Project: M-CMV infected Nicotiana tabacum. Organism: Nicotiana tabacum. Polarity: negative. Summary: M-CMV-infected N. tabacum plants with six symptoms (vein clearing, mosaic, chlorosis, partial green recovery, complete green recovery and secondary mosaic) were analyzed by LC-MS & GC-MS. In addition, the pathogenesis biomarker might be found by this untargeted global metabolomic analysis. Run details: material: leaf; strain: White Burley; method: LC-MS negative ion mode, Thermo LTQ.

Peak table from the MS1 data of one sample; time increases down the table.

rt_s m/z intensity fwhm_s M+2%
37 342.9 8.3e3 3 -
37 383.0 7.9e3 1 -
37 419.0 7.3e3 1 -
37 335.1 7.1e3 2 -
37 271.0 7.1e3 1 -
37 409.0 6.2e3 2 -
37 278.1 6.2e3 3 -
37 272.9 5.7e3 2 -
37 391.1 5.3e3 2 -
37 400.1 5.3e3 2 -
37 99.0 1.2e5 2 -
37 254.0 2.9e4 1 -
37 197.9 2.2e4 2 9
37 226.9 1.2e4 2 -
37 170.9 1.2e4 2 -
37 175.0 1.1e4 2 -
37 327.0 8.3e3 2 -
37 253.0 8.2e3 1 -
37 201.1 7.4e3 2 -
37 220.0 6.6e3 2 -
37 229.0 6.5e3 3 -
37 111.0 6.4e3 3 -
37 204.0 5.7e3 2 -
37 303.0 5.5e3 2 -
38 210.0 9.5e4 2 18
38 137.0 7.8e3 3 -
38 109.0 6.0e3 2 -
38 120.1 5.6e3 3 -
38 125.0 2.5e5 3 1
38 136.0 3.1e4 3 -
38 137.9 1.8e4 2 18
38 236.9 1.2e4 2 -
38 226.0 1.1e4 3 -
38 98.0 9.7e3 3 -
38 238.9 7.5e3 2 -
39 131.0 4.4e4 3 -
39 235.9 1.1e4 2 -
39 362.9 9.8e3 3 -
39 438.8 7.2e3 3 -
39 437.7 5.8e3 2 -
39 337.9 5.7e3 3 -
39 336.9 5.5e3 3 -
39 234.9 5.5e3 2 -
39 162.9 2.9e5 2 10
39 162.0 1.1e5 2 -
39 263.8 5.5e4 2 18
39 262.8 4.4e4 2 -
39 261.9 2.9e4 2 -
39 364.9 2.6e4 2 -
39 363.8 2.5e4 2 -
39 465.8 2.4e4 2 -
39 566.7 1.5e4 2 -
39 464.7 1.3e4 2 -
39 565.4 1.2e4 2 -
39 361.9 1.2e4 2 -
39 108.0 1.1e4 3 -
39 400.8 8.1e3 2 -
39 568.7 7.8e3 1 -
39 467.8 7.8e3 2 -
39 501.7 7.1e3 2 -
39 768.7 6.8e3 2 -
39 502.8 6.3e3 2 -
39 401.9 5.7e3 2 -
39 704.7 5.7e3 2 -
39 703.6 5.5e3 3 -
39 669.7 5.4e3 3 -
39 299.9 5.3e3 2 -
39 500.5 5.2e3 3 -
40 123.9 2.8e5 4 -
40 261.0 1.8e4 4 -
40 360.8 7.5e3 3 -
40 246.0 6.3e3 3 -
40 287.0 1.3e4 3 -
40 249.1 1.6e5 3 4
40 145.1 2.7e4 3 -
40 118.1 2.6e4 3 -
40 411.1 2.5e4 2 18
40 224.0 2.4e4 3 -
40 248.2 2.3e4 3 -
40 332.1 2.1e4 2 -
40 286.0 2.0e4 3 -
40 318.2 1.2e4 2 -
40 381.2 1.0e4 2 -
40 268.0 9.1e3 3 -
40 285.1 8.1e3 4 -
40 219.0 6.3e3 10 -
40 247.0 5.5e3 6 -
40 322.1 5.3e3 4 -
40 325.0 5.2e3 3 -
40 380.2 5.2e3 2 -
40 317.1 5.2e3 2 -
40 83.0 5.1e3 2 -
41 186.1 4.2e5 2 3
41 373.1 9.6e4 2 8
41 191.0 9.0e4 3 5
41 222.1 5.0e4 3 -
41 184.2 4.1e4 2 -
41 366.1 3.8e4 3 -
41 167.1 1.7e4 3 -
41 105.1 1.4e4 4 -
